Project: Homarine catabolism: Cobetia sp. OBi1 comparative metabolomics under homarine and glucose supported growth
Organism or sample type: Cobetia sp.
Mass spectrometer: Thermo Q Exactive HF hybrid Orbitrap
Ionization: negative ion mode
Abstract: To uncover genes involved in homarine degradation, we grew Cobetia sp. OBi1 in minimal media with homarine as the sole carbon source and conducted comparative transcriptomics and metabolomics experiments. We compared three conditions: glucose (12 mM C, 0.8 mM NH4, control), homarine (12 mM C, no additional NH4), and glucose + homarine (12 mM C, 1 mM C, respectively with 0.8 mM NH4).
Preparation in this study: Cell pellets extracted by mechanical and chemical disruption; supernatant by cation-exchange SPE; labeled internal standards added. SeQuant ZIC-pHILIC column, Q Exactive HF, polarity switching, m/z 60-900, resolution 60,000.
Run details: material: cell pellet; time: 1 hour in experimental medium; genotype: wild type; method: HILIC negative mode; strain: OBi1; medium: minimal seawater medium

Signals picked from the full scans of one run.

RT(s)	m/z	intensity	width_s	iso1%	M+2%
106	212.131	5.7e4	30	-	-
106	227.114	2.9e4	25	-	-
107	414.876	3.1e4	7	-	-
107	146.097	3.0e4	15	-	-
107	93.020	2.9e4	11	-	-
108	214.081	1.7e5	13	-	-
109	145.086	1.6e5	6	-	-
109	227.108	1.3e5	15	-	-
109	61.115	1.1e5	6	-	-
109	185.027	5.0e4	8	-	-
109	332.884	3.2e4	14	-	-
109	98.035	3.0e4	16	-	-
110	107.933	3.0e4	52	-	-
111	121.051	1.7e5	14	-	-
111	66.008	9.5e4	8	-	-
111	90.009	7.9e4	10	-	-
111	146.071	7.1e4	13	-	-
111	116.024	5.5e4	12	-	-
111	161.082	4.8e4	11	-	-
111	89.013	4.7e4	12	-	-
111	173.046	3.4e4	17	-	-
112	129.055	2.0e5	14	-	-
112	383.096	1.0e5	9	-	-
112	179.034	9.4e4	5	-	-
112	380.978	4.2e4	7	-	-
112	242.052	3.0e4	25	-	-
113	76.987	1.2e5	14	-	-
113	131.035	9.7e4	18	-	-
114	130.040	1.4e5	17	-	-
114	381.089	8.7e4	8	-	-
114	172.062	5.8e4	15	-	-
114	149.046	5.5e4	9	-	-
114	155.070	4.3e4	28	-	-
114	311.902	3.7e4	26	-	-
115	163.039	1.8e5	6	-	-
115	228.160	5.9e4	6	-	-
115	175.097	4.2e4	9	-	-
115	61.036	4.1e4	4	-	-
115	84.019	3.4e4	24	-	-
116	120.056	2.0e5	13	-	-
116	136.051	1.7e5	10	-	-
116	133.051	1.4e5	10	-	-
116	159.067	9.4e4	9	-	-
116	122.035	8.9e4	11	-	-
116	186.078	8.3e4	19	-	-
116	198.078	5.5e4	15	-	-
116	76.003	4.4e4	8	-	-
116	165.077	4.2e4	17	-	-
116	123.067	4.0e4	6	-	-
116	127.050	3.3e4	10	-	-
116	104.024	3.2e4	8	-	-
116	174.078	3.2e4	15	-	-
116	61.009	3.2e4	25	-	-
116	107.037	3.1e4	7	-	-
117	199.007	2.6e5	7	-	-
117	149.060	1.6e5	7	-	-
117	199.097	6.7e4	11	-	-
117	296.142	5.8e4	12	-	-
117	61.017	5.8e4	12	-	-
117	153.055	3.1e4	5	-	-
118	183.102	1.9e5	6	-	-
118	137.023	6.5e4	8	-	-
118	300.170	3.0e4	9	-	-
119	61.115	8.1e4	12	-	-
119	234.932	3.7e4	31	-	-
120	180.033	1.4e5	7	-	-
120	224.038	3.5e4	18	-	-
121	171.011	2.5e5	8	-	-
121	206.033	5.7e4	6	-	-
122	159.102	1.0e5	8	-	-
122	112.039	3.6e4	27	-	-
122	156.943	3.2e4	57	-	-
123	61.027	5.0e4	32	-	-
123	169.066	4.2e4	5	-	-
124	131.070	2.8e5	6	-	-
124	149.076	9.1e4	12	-	-
124	139.075	3.8e4	7	-	-
124	366.035	3.5e4	7	-	-
125	193.066	9.0e4	8	-	-
125	214.145	4.2e4	5	-	-
126	121.051	2.7e5	5	-	-
126	133.051	2.7e5	5	-	-
126	130.040	2.7e5	4	-	-
126	105.045	2.6e5	5	-	-
126	163.062	2.3e5	5	-	-
126	147.067	2.0e5	6	18	-
126	171.067	2.0e5	4	-	-
126	123.055	2.0e5	5	-	-
126	90.009	1.7e5	3	-	-
126	118.040	1.7e5	5	-	-
126	134.035	1.6e5	5	-	-
126	157.051	1.5e5	5	-	-
126	150.066	1.5e5	5	-	-
126	186.078	1.5e5	10	-	-
126	93.008	1.4e5	7	-	-
126	175.062	1.4e5	9	-	-
126	96.056	1.1e5	5	-	-
126	144.056	1.1e5	5	-	-
126	177.077	1.1e5	14	-	-
126	162.067	1.0e5	12	-	-
126	121.040	1.0e5	15	-	-
126	172.062	9.9e4	10	-	-
126	146.071	9.1e4	9	-	-
126	187.061	8.9e4	5	-	-
126	116.024	8.8e4	9	-	-
126	198.078	8.1e4	5	-	-
126	89.013	7.7e4	4	-	-
126	162.078	7.3e4	10	-	-
126	161.082	6.7e4	10	-	-
126	174.078	6.5e4	11	-	-
126	200.093	6.2e4	11	-	-
126	104.024	6.2e4	16	-	-
126	190.073	6.2e4	14	-	-
126	119.060	5.8e4	10	-	-
126	184.062	5.6e4	14	-	-
126	210.078	5.4e4	7	-	-
126	146.035	4.9e4	5	-	-
126	120.019	4.8e4	7	-	-
126	201.077	4.7e4	9	-	-
126	173.046	4.7e4	15	-	-
126	133.040	4.6e4	14	-	-
126	151.061	3.4e4	14	-	-
126	95.984	3.2e4	8	-	-
126	239.105	3.1e4	12	-	-
126	181.991	3.1e4	6	-	-
128	136.051	2.7e5	5	-	-
128	99.019	2.7e5	4	-	-
128	110.035	2.4e5	5	-	-
128	111.055	2.2e5	4	-	-
128	124.051	2.0e5	5	-	-
128	82.029	1.9e5	5	-	-
128	95.024	1.9e5	5	-	-
128	148.051	1.8e5	5	-	-
128	122.035	1.8e5	5	-	-
128	97.040	1.8e5	5	-	-
128	157.086	1.7e5	11	-	-
128	66.008	1.4e5	8	-	-
128	107.024	1.4e5	9	-	-
128	159.067	1.4e5	5	-	-
128	76.003	1.4e5	6	-	-
128	173.082	1.4e5	9	-	-
128	138.066	1.4e5	5	-	-
128	108.019	1.2e5	8	-	-
128	69.008	1.2e5	11	-	-
128	108.056	1.2e5	9	-	-
128	135.067	1.1e5	6	-	-
128	65.997	1.1e5	9	-	-
128	134.071	1.0e5	10	-	-
128	61.115	8.4e4	8	-	-
128	160.062	7.9e4	8	-	-
128	111.019	7.8e4	13	-	-
128	74.024	7.6e4	10	-	-
128	84.019	7.5e4	13	-	-
128	123.067	6.3e4	13	-	-
128	94.040	5.1e4	11	-	-
128	165.077	5.1e4	10	-	-
128	140.046	4.7e4	6	-	-
128	79.029	4.6e4	11	-	-
128	138.030	4.4e4	7	-	-
128	98.035	4.4e4	13	-	-
128	85.040	4.3e4	17	-	-
128	176.082	3.3e4	11	-	-
128	204.089	3.3e4	7	-	-
128	119.035	3.3e4	8	-	-
128	146.097	3.0e4	11	-	-
129	159.029	2.0e5	6	-	-
129	173.118	2.0e5	9	-	-
129	61.036	5.7e4	24	-	-
129	197.061	4.0e4	4	-	-
129	123.019	3.6e4	17	-	-
130	68.024	4.1e4	13	-	-
130	98.955	4.0e4	7	-	-
131	61.115	1.1e5	4	-	-
131	212.130	7.1e4	14	-	-
132	210.059	2.2e5	24	14	-
132	169.086	1.4e5	7	-	-
132	185.082	8.0e4	8	-	-
132	151.039	5.9e4	12	-	-
132	212.134	5.4e4	15	-	-
133	121.051	2.4e5	7	-	-
133	130.040	2.3e5	8	-	-
133	115.039	2.2e5	6	-	-
133	81.045	2.1e5	8	-	-
133	339.078	1.6e5	5	-	-
133	67.029	9.1e4	16	-	-
133	61.017	8.5e4	5	-	-
133	135.055	6.2e4	19	-	-
133	227.104	5.9e4	9	-	-
133	93.019	5.4e4	17	-	-
133	225.089	5.0e4	11	-	-
133	94.996	4.1e4	64	-	-
133	191.093	3.6e4	11	-	-
134	167.087	1.9e5	6	-	-
134	261.134	1.4e5	5	-	-
134	241.073	1.4e5	8	-	-
134	61.998	1.1e5	4	-	-
134	401.614	6.8e4	6	-	-
134	133.991	5.8e4	17	-	-
134	132.867	3.3e4	52	-	-
134	229.050	2.9e4	4	-	-
135	160.051	4.6e4	11	-	-
135	247.081	4.4e4	6	-	-
135	185.154	3.6e4	31	-	-
136	131.070	1.5e5	5	-	-
136	137.035	6.2e4	27	-	-
136	95.984	3.5e4	9	-	-
137	136.051	2.3e5	3	-	-
137	98.024	2.1e5	112	-	-
137	136.070	1.6e5	6	-	-
137	93.000	1.5e5	4	-	-
137	92.020	1.4e5	4	-	-
137	74.990	1.4e5	4	-	-
137	199.025	1.2e5	5	-	-
137	187.097	1.0e5	5	-	-
137	93.018	9.8e4	4	-	-
137	145.086	9.7e4	5	-	-
137	189.077	9.2e4	15	-	-
137	156.996	9.1e4	6	-	-
137	241.145	6.2e4	7	-	-
137	61.027	5.8e4	33	-	-
137	127.075	4.7e4	33	-	-
137	203.093	4.5e4	13	-	-
137	201.113	3.9e4	10	-	-
138	186.113	2.8e5	3	-	-
138	117.055	2.3e5	4	-	-
138	176.038	1.1e5	4	-	-
138	275.071	8.5e4	4	-	-
138	170.082	5.1e4	12	-	-
138	113.060	4.4e4	20	-	-
139	221.081	8.5e4	6	-	-
139	560.875	4.9e4	20	-	-
139	156.066	3.1e4	13	-	-
141	169.098	1.3e5	50	-	-
141	227.099	4.2e4	10	-	-
142	232.924	2.3e5	90	-	-
142	123.901	2.1e5	38	-	-
142	310.902	1.7e5	72	-	-
142	105.935	1.0e5	34	-	-
142	125.899	8.2e4	15	-	-
142	208.934	7.5e4	119	-	-
142	623.299	5.9e4	14	43	-
142	212.134	5.3e4	20	-	-
142	143.034	5.0e4	15	-	-
142	233.924	4.1e4	17	-	-
143	173.957	2.3e5	108	16	-
143	157.011	6.5e4	36	-	-
143	156.943	5.2e4	22	-	-
143	213.012	5.1e4	13	-	-
143	370.869	3.2e4	9	-	-
143	127.896	3.0e4	37	-	-
145	140.009	1.0e5	28	-	-
145	155.946	6.3e4	54	-	-
145	170.996	5.8e4	74	-	-
145	134.046	4.9e4	16	-	-
145	98.955	3.5e4	26	-	-
146	339.904	2.3e5	31	-	-
146	194.939	1.8e5	110	-	-
146	174.954	1.4e5	112	-	-
146	164.035	5.8e4	20	-	-
146	107.933	4.8e4	24	-	-
146	286.912	3.6e4	14	-	-
146	203.869	3.5e4	20	-	-
146	210.931	3.5e4	44	-	-
147	168.049	9.4e4	55	-	-
147	61.004	4.1e4	14	-	-
148	125.899	6.8e4	15	-	-
149	126.986	5.1e4	18	-	-
149	298.957	4.9e4	19	-	-
150	292.892	8.3e4	109	-	-
150	311.902	4.4e4	24	-	-
153	136.051	1.9e5	5	-	-
153	107.043	1.9e5	6	-	-
153	66.008	1.4e5	18	-	-
153	130.040	1.3e5	7	-	-
153	122.035	9.3e4	5	-	-
153	108.019	6.6e4	23	-	-
156	227.097	4.0e4	15	-	-
157	61.001	2.0e5	18	-	-
157	103.014	3.3e4	47	-	-
158	366.035	3.4e4	46	-	-
160	120.056	2.5e5	4	-	-
160	130.040	1.7e5	17	-	-
160	148.051	1.2e5	9	-	-
160	61.115	1.2e5	30	-	-
160	61.998	1.1e5	39	-	-
160	93.008	9.7e4	16	-	-
160	90.009	9.5e4	15	-	-
160	89.013	7.7e4	6	-	-
160	172.062	7.7e4	16	-	-
160	125.899	7.4e4	31	-	-
160	120.019	3.5e4	14	-	-
161	131.035	1.3e5	15	-	-
161	134.035	1.2e5	24	-	-
161	108.056	8.0e4	12	-	-
161	110.043	5.1e4	13	-	-
161	162.078	5.0e4	16	-	-
161	135.055	3.8e4	16	-	-
161	200.094	3.4e4	20	-	-
161	93.019	3.2e4	5	-	-
161	146.035	3.0e4	13	-	-
162	61.017	7.8e4	9	-	-
162	95.984	3.8e4	20	-	-
163	134.071	6.4e4	18	-	-
163	190.073	5.2e4	15	-	-
163	123.067	4.5e4	11	-	-
163	277.060	3.8e4	36	-	-
163	234.932	3.8e4	26	-	-
163	111.008	3.3e4	8	-	-
163	98.035	3.0e4	12	-	-
164	116.933	2.9e5	6	-	-
164	132.928	3.1e4	34	-	-
164	135.035	2.9e4	10	-	-
165	241.083	2.4e5	34	-	-
165	76.987	1.6e5	9	-	-
165	379.027	4.9e4	35	-	-
165	138.030	3.4e4	15	-	-
165	84.027	3.0e4	27	-	-
167	76.003	5.5e4	11	-	-
167	121.982	3.0e4	7	-	-
168	92.024	2.6e5	14	-	-
168	105.045	2.4e5	7	-	-
168	145.051	2.2e5	15	14	-
168	121.051	1.8e5	17	-	-
168	163.062	1.6e5	15	-	-
168	157.051	1.5e5	7	-	-
168	118.040	1.4e5	14	-	-
168	150.066	1.3e5	15	-	-
168	171.067	1.3e5	7	-	-
168	186.078	1.1e5	17	-	-
168	122.035	1.1e5	17	-	-
168	107.024	9.2e4	11	-	-
168	162.066	8.6e4	7	-	-
168	177.077	7.1e4	22	-	-
168	135.067	6.3e4	20	-	-
168	184.062	6.2e4	9	-	-
168	165.077	5.1e4	15	-	-
168	119.060	5.0e4	16	-	-
168	187.062	4.7e4	16	-	-
168	148.062	4.6e4	14	-	-
168	133.040	4.5e4	15	-	-
168	161.082	4.4e4	15	-	-
168	216.089	4.1e4	17	-	-
168	183.067	3.7e4	6	-	-
168	135.030	3.0e4	16	-	-
169	241.217	4.0e4	26	-	-
170	116.024	5.4e4	7	-	-
170	202.073	5.0e4	15	-	-
170	89.013	4.1e4	6	-	-
170	242.086	3.3e4	20	-	-
171	304.079	2.0e5	32	-	-
171	133.051	1.7e5	7	-	-
171	414.876	3.8e4	20	-	-
171	332.884	3.7e4	67	-	-
171	94.963	3.5e4	17	-	-
172	265.157	4.6e4	70	-	-
175	61.115	8.7e4	10	-	-
177	120.056	2.9e5	4	-	-
177	145.051	2.7e5	4	-	-
177	163.062	2.2e5	5	-	-
177	105.045	2.2e5	4	-	-
177	136.051	2.2e5	4	-	-
177	133.051	2.0e5	5	-	-
177	148.051	1.9e5	4	-	-
177	159.066	1.4e5	4	-	-
177	107.024	1.2e5	17	-	-
177	134.071	9.1e4	13	-	-
178	61.002	7.0e4	6	-	-
178	213.012	3.5e4	11	-	-
178	61.010	3.5e4	17	-	-
179	127.039	3.3e4	24	-	-
180	128.053	1.1e5	17	-	-
180	95.984	3.5e4	6	-	-
180	169.052	3.1e4	16	-	-
181	113.035	1.8e5	69	-	-
181	135.987	3.5e4	24	-	-
181	139.975	3.0e4	15	-	-
182	124.051	1.4e5	12	-	-
182	101.034	3.8e4	49	-	-
183	76.987	2.0e5	9	-	-
183	69.008	7.7e4	14	-	-
183	132.867	4.4e4	19	-	-
183	135.043	3.6e4	5	-	-
183	112.039	3.3e4	10	-	-
183	285.073	3.2e4	13	-	-
184	141.000	2.1e5	50	-	-
184	93.020	1.2e5	8	-	-
184	148.112	1.0e5	20	-	-
184	212.017	8.1e4	22	-	-
184	227.057	3.5e4	21	-	-
184	115.014	3.4e4	60	-	-
184	215.082	3.3e4	7	-	-
184	326.188	3.1e4	18	-	-
184	63.961	3.0e4	19	-	-
185	131.035	1.9e5	7	-	-
185	185.082	5.1e4	10	-	-
185	123.008	4.4e4	6	-	-
185	146.096	3.9e4	25	-	-
185	164.082	3.6e4	5	-	-
185	127.050	3.5e4	16	-	-
185	103.014	3.4e4	12	-	-
